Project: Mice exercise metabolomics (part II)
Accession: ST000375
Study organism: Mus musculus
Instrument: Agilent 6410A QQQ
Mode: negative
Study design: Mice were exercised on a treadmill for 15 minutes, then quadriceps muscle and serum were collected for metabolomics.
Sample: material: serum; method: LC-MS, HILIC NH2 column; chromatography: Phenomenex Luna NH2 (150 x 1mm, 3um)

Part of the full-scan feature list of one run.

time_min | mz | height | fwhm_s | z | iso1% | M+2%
33.28 | 364.894 | 7.3e2 | 6 | - | - | -
33.28 | 388.823 | 7.0e2 | 28 | - | - | -
33.28 | 316.065 | 6.8e2 | 50 | - | - | -
33.29 | 287.912 | 1.3e3 | 27 | - | - | -
33.29 | 173.961 | 9.0e2 | 35 | - | - | -
33.31 | 293.179 | 7.7e2 | 8 | - | - | -
33.31 | 136.895 | 7.4e2 | 42 | - | - | -
33.33 | 256.242 | 1.1e3 | 11 | - | - | -
33.33 | 265.152 | 1.1e3 | 20 | - | - | -
33.33 | 241.220 | 1.0e3 | 32 | - | - | -
33.34 | 345.092 | 1.1e3 | 48 | - | - | -
33.34 | 209.068 | 1.0e3 | 12 | - | - | -
33.34 | 141.019 | 7.9e2 | 28 | - | - | -
33.34 | 327.027 | 7.1e2 | 7 | - | - | -
33.36 | 194.908 | 1.7e3 | 13 | - | - | -
33.36 | 364.891 | 9.3e2 | 11 | - | - | -
33.36 | 329.096 | 8.8e2 | 81 | - | - | -
33.38 | 339.038 | 1.2e3 | 25 | - | - | -
33.39 | 136.939 | 1.3e3 | 29 | - | - | -
33.41 | 274.052 | 1.6e3 | 7 | - | - | -
33.41 | 173.959 | 8.3e2 | 12 | - | - | -
33.43 | 59.016 | 1.2e3 | 9 | - | - | -
33.44 | 230.988 | 1.1e3 | 15 | - | - | -
33.44 | 234.006 | 9.4e2 | 58 | - | - | -
33.44 | 250.042 | 7.7e2 | 14 | - | - | -
33.44 | 257.926 | 7.4e2 | 5 | - | - | -
33.48 | 332.921 | 8.7e2 | 19 | - | - | -
33.48 | 211.069 | 8.2e2 | 8 | - | - | -
33.48 | 271.162 | 8.2e2 | 7 | - | - | -
33.49 | 313.910 | 6.8e2 | 12 | - | - | -
33.51 | 326.034 | 7.0e2 | 15 | - | - | -
33.53 | 256.244 | 1.0e3 | 9 | - | - | -
33.53 | 330.978 | 7.8e2 | 27 | - | - | -
33.54 | 312.916 | 1.8e3 | 11 | - | - | -
33.54 | 325.028 | 1.6e3 | 8 | - | - | -
33.54 | 280.992 | 7.8e2 | 6 | - | - | -
33.56 | 115.085 | 1.4e3 | 6 | - | - | -
33.56 | 180.999 | 7.7e2 | 6 | - | - | -
33.56 | 141.025 | 6.8e2 | 6 | - | - | -
33.58 | 171.147 | 2.1e3 | 6 | - | - | -
33.58 | 257.930 | 1.1e3 | 15 | - | - | -
33.58 | 121.038 | 7.8e2 | 6 | - | - | -
33.58 | 234.009 | 6.7e2 | 15 | - | - | -
33.63 | 417.081 | 1.4e3 | 9 | - | - | -
33.63 | 330.089 | 7.1e2 | 11 | - | - | -
33.64 | 162.841 | 8.6e2 | 28 | - | - | -
33.64 | 160.843 | 8.6e2 | 13 | - | - | -
33.64 | 352.861 | 7.0e2 | 21 | - | - | -
33.66 | 197.811 | 1.9e3 | 21 | - | - | -
33.66 | 136.938 | 1.2e3 | 9 | - | - | -
33.66 | 272.887 | 1.2e3 | 9 | - | - | -
33.68 | 325.020 | 1.7e3 | 11 | - | - | -
33.68 | 263.061 | 1.3e3 | 11 | - | - | -
33.68 | 180.993 | 9.9e2 | 13 | - | - | -
33.68 | 365.034 | 7.9e2 | 31 | - | - | -
33.68 | 313.917 | 7.2e2 | 11 | - | - | -
33.69 | 332.916 | 6.8e2 | 12 | - | - | -
33.71 | 171.143 | 1.9e3 | 16 | - | - | -
33.71 | 271.160 | 1.1e3 | 47 | - | - | -
33.71 | 332.921 | 8.5e2 | 21 | - | - | -
33.71 | 284.270 | 6.6e2 | 17 | - | - | -
33.73 | 209.939 | 1.3e3 | 16 | - | - | -
33.73 | 121.032 | 1.2e3 | 28 | - | - | -
33.73 | 280.988 | 7.7e2 | 25 | - | - | -
33.74 | 330.974 | 8.8e2 | 47 | - | - | -
33.74 | 435.087 | 7.7e2 | 24 | - | - | -
33.74 | 330.082 | 7.1e2 | 16 | - | - | -
33.76 | 130.996 | 1.2e3 | 36 | - | - | -
33.78 | 199.806 | 1.1e3 | 17 | - | - | -
33.79 | 234.924 | 1.4e3 | 15 | - | - | -
33.81 | 173.960 | 1.0e3 | 26 | - | - | -
33.81 | 241.221 | 9.5e2 | 54 | - | - | -
33.81 | 316.065 | 8.0e2 | 27 | - | - | -
33.83 | 256.240 | 1.3e3 | 16 | - | - | -
33.83 | 287.914 | 1.1e3 | 44 | - | - | -
33.84 | 271.089 | 9.5e2 | 15 | - | - | -
33.84 | 806.991 | 7.4e2 | 24 | - | - | -
33.84 | 196.906 | 7.2e2 | 17 | - | - | -
33.84 | 288.072 | 6.6e2 | 23 | - | - | -
33.86 | 314.908 | 1.1e3 | 18 | - | - | -
33.88 | 129.097 | 1.0e3 | 14 | - | - | -
33.88 | 292.897 | 7.4e2 | 14 | - | - | -
33.88 | 494.970 | 6.7e2 | 42 | - | - | -
33.88 | 289.913 | 6.6e2 | 37 | - | - | -
33.89 | 274.055 | 1.4e3 | 20 | - | - | -
33.91 | 233.930 | 1.3e3 | 7 | - | - | -
33.91 | 339.040 | 1.0e3 | 12 | - | - | -
33.93 | 284.274 | 7.9e2 | 15 | - | - | -
33.93 | 326.030 | 7.5e2 | 19 | - | - | -
33.93 | 311.912 | 6.8e2 | 62 | - | - | -
33.94 | 134.897 | 2.0e3 | 54 | - | - | -
33.94 | 171.140 | 2.0e3 | 28 | - | - | -
33.94 | 263.055 | 1.6e3 | 15 | - | - | -
33.94 | 280.984 | 8.1e2 | 17 | - | - | -
33.94 | 271.085 | 7.9e2 | 8 | - | - | -
33.98 | 329.096 | 8.7e2 | 28 | - | - | -
33.98 | 185.157 | 7.3e2 | 44 | - | - | -
33.98 | 356.996 | 6.7e2 | 27 | - | - | -
34.01 | 234.005 | 1.1e3 | 20 | - | - | -
34.01 | 174.959 | 9.7e2 | 31 | - | - | -
34.03 | 208.074 | 2.1e3 | 50 | - | - | -
34.04 | 274.053 | 1.2e3 | 7 | - | - | -
34.04 | 177.045 | 1.1e3 | 19 | - | - | -
34.04 | 272.886 | 1.1e3 | 25 | - | - | -
34.04 | 250.982 | 8.1e2 | 13 | - | - | -
34.06 | 227.204 | 1.3e3 | 28 | - | - | -
34.08 | 211.066 | 7.0e2 | 16 | - | - | -
34.09 | 234.927 | 1.6e3 | 25 | - | - | -
34.09 | 190.018 | 7.2e2 | 29 | - | - | -
34.09 | 644.961 | 6.9e2 | 32 | - | - | -
34.11 | 997.014 | 9.2e2 | 53 | - | - | -
34.11 | 313.910 | 7.6e2 | 26 | - | - | -
34.11 | 144.069 | 7.3e2 | 22 | - | - | -
34.13 | 171.144 | 1.8e3 | 7 | - | - | -
34.13 | 250.046 | 7.2e2 | 9 | - | - | -
34.13 | 357.002 | 6.8e2 | 14 | - | - | -
34.14 | 194.909 | 2.0e3 | 52 | - | - | -
34.14 | 256.239 | 1.4e3 | 39 | - | - | -
34.14 | 209.072 | 1.1e3 | 68 | - | - | -
34.14 | 160.845 | 9.6e2 | 51 | - | - | -
34.14 | 352.862 | 7.0e2 | 8 | - | - | -
34.16 | 196.907 | 8.3e2 | 29 | - | - | -
34.18 | 271.163 | 9.8e2 | 10 | - | - | -
34.18 | 329.100 | 6.8e2 | 14 | - | - | -
34.19 | 199.173 | 1.1e3 | 75 | - | - | -
34.19 | 326.033 | 6.8e2 | 19 | - | - | -
34.19 | 195.037 | 6.8e2 | 28 | - | - | -
34.19 | 316.070 | 6.6e2 | 8 | - | - | -
34.21 | 248.045 | 1.8e3 | 45 | - | - | -
34.21 | 263.057 | 1.5e3 | 31 | - | - | -
34.21 | 230.989 | 1.3e3 | 28 | - | - | -
34.21 | 292.894 | 7.4e2 | 79 | - | - | -
34.21 | 356.996 | 7.1e2 | 18 | - | - | -
34.23 | 227.207 | 1.1e3 | 18 | - | - | -
34.24 | 345.092 | 1.1e3 | 39 | - | - | -
34.26 | 325.023 | 1.6e3 | 31 | - | - | -
34.26 | 211.932 | 8.5e2 | 8 | - | - | -
34.28 | 233.003 | 1.1e3 | 8 | - | - | -
34.31 | 234.924 | 1.3e3 | 9 | - | - | -
34.31 | 227.203 | 1.1e3 | 17 | - | - | -
34.31 | 130.995 | 1.0e3 | 15 | - | - | -
34.31 | 257.927 | 9.6e2 | 18 | - | - | -
34.31 | 365.031 | 8.1e2 | 38 | - | - | -
34.31 | 331.101 | 6.8e2 | 6 | - | - | -
34.33 | 380.978 | 8.4e2 | 34 | - | - | -
34.33 | 135.973 | 7.3e2 | 49 | - | - | -
34.34 | 199.808 | 1.1e3 | 38 | - | - | -
34.34 | 332.919 | 1.1e3 | 28 | - | - | -
34.36 | 195.811 | 2.1e3 | 11 | - | - | -
34.38 | 197.812 | 2.0e3 | 19 | - | - | -
34.38 | 345.090 | 1.1e3 | 20 | - | - | -
34.38 | 494.968 | 6.8e2 | 12 | - | - | -
34.41 | 325.025 | 1.3e3 | 14 | - | - | -
34.41 | 235.184 | 1.2e3 | 19 | - | - | -
34.41 | 271.163 | 9.1e2 | 20 | - | - | -
34.41 | 284.272 | 7.7e2 | 11 | - | - | -
34.41 | 280.988 | 7.3e2 | 24 | - | - | -
34.43 | 435.084 | 7.4e2 | 30 | - | - | -
34.44 | 162.843 | 8.9e2 | 30 | - | - | -
34.46 | 177.043 | 1.4e3 | 24 | - | - | -
34.48 | 265.155 | 8.8e2 | 11 | - | - | -
34.48 | 316.072 | 8.5e2 | 6 | - | - | -
34.49 | 352.855 | 6.9e2 | 9 | - | - | -
34.49 | 334.151 | 6.8e2 | 9 | - | - | -
34.51 | 135.975 | 7.7e2 | 7 | - | - | -
34.51 | 234.008 | 6.9e2 | 10 | - | - | -
34.53 | 271.087 | 9.9e2 | 14 | - | - | -
34.54 | 227.205 | 1.3e3 | 13 | - | - | -
34.54 | 190.016 | 7.7e2 | 15 | - | - | -
34.56 | 263.056 | 1.8e3 | 8 | - | - | -
34.56 | 256.237 | 1.4e3 | 7 | - | - | -
34.58 | 136.891 | 8.1e2 | 12 | - | - | -
34.58 | 196.904 | 7.6e2 | 18 | - | - | -
34.61 | 284.267 | 8.0e2 | 9 | - | - | -
34.63 | 241.217 | 6.9e2 | 7 | - | - | -
34.63 | 225.080 | 6.6e2 | 21 | - | - | -
34.64 | 129.094 | 1.1e3 | 76 | - | - | -
34.66 | 444.982 | 7.2e2 | 14 | - | - | -
34.69 | 136.942 | 9.9e2 | 8 | - | - | -
34.69 | 214.920 | 8.2e2 | 11 | - | - | -
34.69 | 173.963 | 6.8e2 | 12 | - | - | -
34.71 | 330.977 | 8.5e2 | 20 | - | - | -
34.71 | 211.934 | 7.4e2 | 23 | - | - | -
34.71 | 356.997 | 6.7e2 | 26 | - | - | -
34.73 | 271.090 | 8.9e2 | 10 | - | - | -
34.74 | 284.272 | 7.8e2 | 9 | - | - | -
34.74 | 331.103 | 7.4e2 | 23 | - | - | -
34.78 | 326.031 | 6.6e2 | 23 | - | - | -
34.79 | 129.096 | 9.9e2 | 16 | - | - | -
34.79 | 345.088 | 9.2e2 | 9 | - | - | -
34.79 | 280.984 | 7.6e2 | 10 | - | - | -
34.81 | 190.020 | 7.2e2 | 17 | - | - | -
34.83 | 271.158 | 9.4e2 | 21 | - | - | -
34.84 | 234.007 | 8.9e2 | 8 | - | - | -
34.84 | 180.995 | 8.3e2 | 12 | - | - | -
